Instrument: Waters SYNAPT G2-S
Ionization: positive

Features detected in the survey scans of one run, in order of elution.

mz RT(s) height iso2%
650.421 611 6.6e2 -
497.394 611 6.0e2 -
815.699 611 4.5e2 -
623.380 611 4.4e2 -
161.133 611 3.6e2 -
424.362 612 1.8e3 -
385.153 612 1.8e3 -
672.524 612 1.4e3 -
445.233 612 8.8e2 -
133.086 612 4.9e2 -
504.336 612 4.7e2 -
483.407 612 4.1e2 -
589.427 613 2.8e3 -
584.472 613 2.4e3 -
408.367 613 1.2e3 -
925.762 613 6.0e2 -
579.356 613 4.4e2 -
271.262 613 4.1e2 -
413.229 613 3.4e2 -
605.404 614 1.9e3 -
357.299 614 9.4e2 -
479.186 615 1.0e3 -
327.252 615 5.5e2 -
476.326 615 4.6e2 -
677.894 615 4.0e2 -
581.899 615 3.8e2 -
540.446 616 2.8e3 -
237.221 616 1.7e3 -
219.210 616 1.5e3 -
329.269 616 1.5e3 -
370.312 616 8.7e2 -
523.419 616 7.1e2 -
491.299 616 6.0e2 -
664.373 616 4.5e2 -
187.126 616 3.7e2 -
300.289 617 3.0e3 -
561.376 617 2.3e3 -
612.555 617 2.0e3 -
223.205 617 9.1e2 -
205.195 617 7.5e2 -
